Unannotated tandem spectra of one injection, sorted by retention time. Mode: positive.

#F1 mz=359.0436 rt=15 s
STRONG (10-100%): 132.0033 / 146.0192 / 199.9902 / 204.0237 / 255.0328 / 257.0486 / 269.0485 / 270.0518 / 301.0380 / 359.0438
WEAK (0-10%): 126.9737 / 134.0179 / 138.0520 / 144.9850 / 160.0334 / 175.0448 / 178.0067 / 189.0617 / 197.9724 / 226.0062 / 237.0230 / 243.0336 / 256.0349 / 271.0620 / 283.0274 / 287.0585 / 302.0415 / 315.0527

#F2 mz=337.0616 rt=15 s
STRONG (10-100%): 132.0030 / 138.0523 / 146.0188 / 175.0458 / 178.0082 / 203.0765 / 204.0244 / 221.0507 / 233.0510 / 261.0449 / 279.0563 / 337.0616
WEAK (0-10%): 96.9217 / 103.9854 / 134.0205 / 160.0344 / 164.0295 / 182.0441 / 189.0609 / 190.0089 / 203.0395 / 205.0276 / 217.0569 / 221.0870 / 235.0674 / 247.0630 / 280.0633 / 293.0702

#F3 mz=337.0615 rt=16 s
STRONG (10-100%): 132.0031 / 146.0187 / 175.0450 / 178.0089 / 203.0767 / 204.0241 / 217.0552 / 221.0509 / 233.0505 / 247.0655 / 261.0452 / 279.0564 / 337.0609
WEAK (0-10%): 120.0029 / 134.0184 / 138.0519 / 160.0348 / 164.0302 / 182.0412 / 189.0611 / 190.0069 / 191.0758 / 204.0788 / 205.0276 / 221.0861 / 235.0665 / 280.0612 / 293.0718

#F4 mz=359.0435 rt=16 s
STRONG (10-100%): 132.0025 / 146.0199 / 178.0083 / 199.9917 / 204.0250 / 255.0337 / 257.0460 / 269.0478 / 301.0378 / 359.0434
WEAK (0-10%): 62.9825 / 126.9749 / 132.0625 / 138.0532 / 153.9844 / 160.0340 / 175.0446 / 184.9985 / 226.0035 / 243.0348 / 247.0948 / 270.0485 / 271.0600 / 283.0310 / 302.0473 / 315.0571 / 316.0585 / 339.0318

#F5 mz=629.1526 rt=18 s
STRONG (10-100%): 315.0799 / 337.0616 / 338.0655
WEAK (0-10%): 160.0591 / 203.0778 / 204.0243 / 247.0663 / 279.0568 / 293.0946 / 316.0836 / 339.0630

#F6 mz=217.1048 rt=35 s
STRONG (10-100%): 95.0611 / 173.0379 / 217.1053
WEAK (0-10%): 82.0670 / 176.1221

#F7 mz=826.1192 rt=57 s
STRONG (10-100%): 188.0708 / 205.0967 / 622.0294 / 623.0314
WEAK (0-10%): 146.0614 / 159.0917 / 189.0743 / 206.1004 / 227.0787 / 249.0592 / 540.0026 / 558.0153 / 624.0317

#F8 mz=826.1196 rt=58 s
STRONG (10-100%): 188.0710 / 205.0966 / 622.0300 / 623.0337
WEAK (0-10%): 146.0603 / 159.0903 / 189.0754 / 206.0974 / 249.0650 / 540.0010 / 624.0350 / 644.0155

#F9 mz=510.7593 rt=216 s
STRONG (10-100%): 86.0963 / 120.0818 / 235.1082 / 263.1024 / 445.2534
WEAK (0-10%): 72.0815 / 115.0875 / 121.0831 / 158.0932 / 172.0740 / 175.0872 / 175.1203 / 185.1284 / 190.0854 / 201.0873 / 215.1110 / 217.0997 / 226.0779 / 236.1121 / 243.1456 / 257.1652 / 264.1034 / 283.1033 / 314.1901 / 331.2128 / 371.2065 / 428.2296 / 446.2523

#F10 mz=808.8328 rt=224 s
STRONG (10-100%): 175.1197 / 187.0709 / 256.0927 / 313.1147 / 354.0698 / 371.1203 / 414.1619 / 428.1413 / 442.1569 / 445.2527 / 446.2541 / 512.1378 / 540.1290 / 574.2936 / 575.2972 / 614.2050 / 645.3306 / 646.3336 / 666.8123 / 667.3113 / 712.1823 / 758.4146 / 759.4153 / 759.8434 / 760.3442 / 760.8452 / 761.2748 / 808.8300

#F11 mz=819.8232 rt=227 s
STRONG (10-100%): 175.1199 / 770.8375 / 771.3325 / 771.8424 / 772.3545 / 819.8258
WEAK (0-10%): 445.2552 / 622.0269 / 643.3091 / 677.7958 / 734.1577 / 734.8310

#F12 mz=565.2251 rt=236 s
STRONG (10-100%): 120.0811 / 121.0851 / 177.0886 / 213.0518 / 230.0761
WEAK (0-10%): 88.0413 / 129.0701 / 159.0744 / 178.0889 / 184.0725 / 185.0554 / 207.1124 / 226.0872 / 235.1125 / 241.0782 / 242.0799 / 244.0900 / 306.1364 / 309.1323 / 310.0640 / 326.1130 / 327.0936 / 342.0958 / 344.1179 / 359.1211 / 373.1362 / 473.1626 / 474.1673

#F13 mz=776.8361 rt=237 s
STRONG (10-100%): 120.0803 / 158.0945 / 175.1192 / 230.0790 / 240.1344 / 246.1565 / 268.1282 / 333.1870 / 334.1934 / 337.1501 / 344.1191 / 382.1723 / 480.1706 / 480.2575 / 481.2560 / 497.1979 / 498.1989 / 594.2149 / 611.2465 / 627.3238 / 628.3268 / 684.3467 / 685.3466 / 686.3454 / 723.2606 / 740.2859 / 741.2860 / 768.3264

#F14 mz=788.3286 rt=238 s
STRONG (10-100%): 120.0811 / 175.1196 / 241.0818 / 316.1131 / 417.1754 / 435.1932 / 445.1734 / 519.1855 / 786.3248 / 788.3288
WEAK (0-10%): 72.0815 / 158.0905 / 177.0971 / 235.1082 / 259.0959 / 267.1501 / 298.1006 / 324.1585 / 333.1849 / 337.1501 / 418.1574 / 418.1811 / 436.1919 / 453.2192 / 463.1859 / 480.2610 / 610.2493 / 679.2637

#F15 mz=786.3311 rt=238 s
STRONG (10-100%): 120.0815 / 175.1176 / 177.1010 / 205.0979 / 235.1091 / 241.0807 / 246.1560 / 268.1312 / 298.1012 / 316.1173 / 324.1508 / 352.1631 / 417.1759 / 435.1802 / 436.1943 / 445.1726 / 447.1981 / 463.1833 / 480.2506 / 497.1951 / 519.1821 / 537.1995 / 610.2579 / 779.3134 / 786.3284
WEAK (0-10%): 158.0895 / 463.2242 / 684.3537

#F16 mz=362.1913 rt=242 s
STRONG (10-100%): 117.0716 / 218.1548 / 362.1916

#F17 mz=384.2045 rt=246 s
STRONG (10-100%): 384.2032
WEAK (0-10%): 89.0602 / 133.0864 / 313.2037 / 381.6952

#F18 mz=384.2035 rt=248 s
STRONG (10-100%): 178.1197 / 183.1481 / 205.1310
WEAK (0-10%): 72.0797 / 156.1373 / 157.1420 / 179.1237 / 184.1520 / 196.1301 / 206.1328 / 223.1393

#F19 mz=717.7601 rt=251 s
STRONG (10-100%): 120.0809 / 177.0878 / 469.6641 / 482.6519 / 527.1757 / 542.1885 / 615.7241 / 682.2410 / 682.7422 / 685.2479 / 709.2498 / 717.7589
WEAK (0-10%): 121.0846 / 240.1355 / 337.1523 / 434.1470 / 440.1454 / 454.1429 / 470.1616 / 483.1472 / 519.1766 / 542.6841 / 616.2200 / 649.1898 / 673.7363 / 683.2443 / 708.7537 / 709.7518

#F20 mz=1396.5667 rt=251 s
STRONG (10-100%): 373.1364 / 382.1721 / 497.1986 / 611.2417 / 612.2375 / 657.2877 / 658.2913 / 723.2585 / 740.2836 / 741.2797 / 742.2833 / 786.3256 / 852.3011 / 869.3291 / 870.3265 / 909.3188 / 926.3489 / 927.3448 / 928.3484 / 1045.4244 / 1046.4199 / 1056.3876 / 1073.4182 / 1074.4138 / 1075.4148 / 1220.4893 / 1221.4821 / 1222.4781

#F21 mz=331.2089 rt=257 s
STRONG (10-100%): 255.1130 / 331.2097
WEAK (0-10%): 184.1108 / 210.0878 / 227.0777 / 227.1179 / 240.0926 / 242.1032 / 243.1601 / 256.1185 / 301.1179 / 329.1953

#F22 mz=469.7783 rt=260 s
STRONG (10-100%): 133.0875 / 468.2309

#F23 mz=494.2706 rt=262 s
STRONG (10-100%): 491.1613 / 494.2690
WEAK (0-10%): 133.0837 / 177.1116 / 332.2256 / 333.0546 / 333.2236 / 491.2613 / 491.7620 / 492.1638 / 492.2951

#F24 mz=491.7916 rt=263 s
STRONG (10-100%): 453.1849 / 489.1639 / 490.1699
WEAK (0-10%): 89.0612 / 133.0859 / 179.0663 / 237.1125 / 332.2193 / 333.0597 / 385.0491 / 454.1919

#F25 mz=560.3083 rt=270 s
STRONG (10-100%): 560.3066
WEAK (0-10%): 89.0582 / 133.0847 / 177.1121 / 387.2068 / 557.3008

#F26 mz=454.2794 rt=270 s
STRONG (10-100%): 290.2115 / 291.2186 / 308.2234 / 436.2683 / 454.2825
WEAK (0-10%): 292.2198 / 451.2225

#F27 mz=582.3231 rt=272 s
STRONG (10-100%): 582.3222
WEAK (0-10%): 133.0847 / 177.1135 / 579.3207 / 579.8172 / 580.3167

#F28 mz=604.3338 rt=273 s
STRONG (10-100%): 604.3351
WEAK (0-10%): 133.0864 / 166.0887 / 177.1107 / 403.7166 / 601.3325

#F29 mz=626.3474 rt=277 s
STRONG (10-100%): 623.0320 / 624.0350 / 626.3517
WEAK (0-10%): 133.0854 / 177.1105 / 289.9423 / 331.9546 / 332.9478 / 337.2547 / 393.9739 / 394.9699 / 412.2871 / 413.2867 / 413.9712 / 416.9742 / 455.9836 / 456.9897 / 475.9882 / 477.9906 / 478.9875 / 540.0020 / 541.0089 / 542.0084 / 559.0236 / 560.0175 / 622.0273

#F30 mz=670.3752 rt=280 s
STRONG (10-100%): 622.0361 / 670.3754
WEAK (0-10%): 623.0372 / 667.3576 / 668.3392

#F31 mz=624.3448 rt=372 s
STRONG (10-100%): 255.2110 / 540.0063 / 622.0289
WEAK (0-10%): 147.1171 / 256.2138 / 273.2214 / 331.9568 / 351.9614 / 393.9724 / 413.9768 / 415.9726 / 449.2518 / 455.9858 / 475.9940 / 477.9897 / 541.0092 / 558.0170

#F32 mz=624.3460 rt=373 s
STRONG (10-100%): 540.0062 / 622.0286
WEAK (0-10%): 255.2109 / 256.2135 / 273.2210 / 331.9529 / 351.9591 / 393.9702 / 413.9760 / 415.9733 / 455.9899 / 475.9951 / 477.9901 / 541.0045 / 558.0167

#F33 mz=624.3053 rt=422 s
STRONG (10-100%): 540.0063 / 622.0290
WEAK (0-10%): 331.9552 / 393.9709 / 413.9773 / 415.9731 / 455.9851 / 475.9933 / 477.9882 / 541.0114 / 558.0208 / 624.3063

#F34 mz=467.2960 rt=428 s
STRONG (10-100%): 465.2888 / 467.2982
WEAK (0-10%): 429.3333

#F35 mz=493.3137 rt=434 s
STRONG (10-100%): 493.3130
WEAK (0-10%): 491.3060

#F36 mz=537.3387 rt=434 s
STRONG (10-100%): 537.3370
WEAK (0-10%): 222.1486 / 237.1106 / 499.2982

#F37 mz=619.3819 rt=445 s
STRONG (10-100%): 331.9539 / 351.9625 / 393.9723 / 413.9817 / 415.9737 / 439.3210 / 455.9870 / 475.9938 / 477.9891 / 540.0051 / 558.0166
WEAK (0-10%): 125.9922 / 253.1963 / 255.2129 / 269.9361 / 274.9315 / 281.2248 / 287.9493 / 289.9411 / 371.9657 / 373.9659 / 411.9853 / 416.9709 / 440.3227 / 457.9817 / 478.9875 / 541.0139 / 617.3702

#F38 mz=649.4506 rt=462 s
STRONG (10-100%): 649.4545
WEAK (0-10%): 166.0847 / 448.2614

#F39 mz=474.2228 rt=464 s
STRONG (10-100%): 97.0639 / 140.0370

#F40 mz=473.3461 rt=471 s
STRONG (10-100%): 473.3446
WEAK (0-10%): 107.0849 / 140.0381 / 337.2104 / 343.2185

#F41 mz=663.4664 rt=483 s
STRONG (10-100%): 663.4658
WEAK (0-10%): 184.0735 / 311.2978 / 343.2264 / 344.2344 / 425.2929

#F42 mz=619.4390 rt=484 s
STRONG (10-100%): 351.9606 / 393.9707 / 413.9767 / 415.9750 / 455.9862 / 475.9963 / 477.9891 / 540.0056 / 558.0146 / 619.4385
WEAK (0-10%): 125.9915 / 248.9787 / 269.9377 / 274.9307 / 287.9498 / 289.9437 / 290.9272 / 291.9376 / 292.9245 / 311.9482 / 331.9523 / 333.9460 / 349.9640 / 352.9376 / 353.9543 / 457.9808 / 478.9862 / 541.0127

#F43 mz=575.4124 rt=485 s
STRONG (10-100%): 575.4127
WEAK (0-10%): 343.2241 / 573.3704

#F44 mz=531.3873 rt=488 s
STRONG (10-100%): 528.3884 / 531.3881
WEAK (0-10%): 175.1463 / 471.2575 / 529.3473 / 529.3914

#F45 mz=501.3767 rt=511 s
STRONG (10-100%): 501.3758

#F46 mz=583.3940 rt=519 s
STRONG (10-100%): 583.3915 / 583.8932
WEAK (0-10%): 582.5553 / 583.8394

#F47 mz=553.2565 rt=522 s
STRONG (10-100%): 550.6290 / 551.6328 / 553.2558
WEAK (0-10%): 298.3406 / 311.2978 / 419.1824 / 420.1909 / 550.5588 / 551.3621

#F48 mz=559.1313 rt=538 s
STRONG (10-100%): 559.1304
WEAK (0-10%): 110.1000 / 123.0405 / 149.0615 / 184.8914 / 207.0327 / 223.0656 / 224.0643 / 225.0579 / 281.0530 / 282.0474 / 287.0077 / 299.0594 / 301.0644 / 355.0701 / 357.0708 / 358.0662 / 557.4284

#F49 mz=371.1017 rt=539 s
STRONG (10-100%): 73.0461 / 250.9664 / 266.9996 / 267.9966 / 268.9788 / 281.0493 / 285.0086 / 368.4243 / 369.4307
WEAK (0-10%): 123.0416 / 136.0902 / 149.0421 / 283.2537 / 286.0070 / 287.0104 / 299.0590 / 300.0601 / 303.0191

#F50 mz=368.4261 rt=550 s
STRONG (10-100%): 80.9484 / 368.4252
WEAK (0-10%): 135.1176 / 165.0513 / 237.1094

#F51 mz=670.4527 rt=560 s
STRONG (10-100%): 311.2943 / 670.4570
WEAK (0-10%): 184.0731 / 283.2632 / 284.2683 / 312.2964 / 667.6448

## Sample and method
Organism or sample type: Homo sapiens
Instrument: maXis
Preparation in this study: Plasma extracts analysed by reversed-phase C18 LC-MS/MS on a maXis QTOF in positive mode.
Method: C18 reversed phase, positive mode, maXis QTOF
Material: blood plasma
Study: ONR - Human-Plasma - QTOF
MassIVE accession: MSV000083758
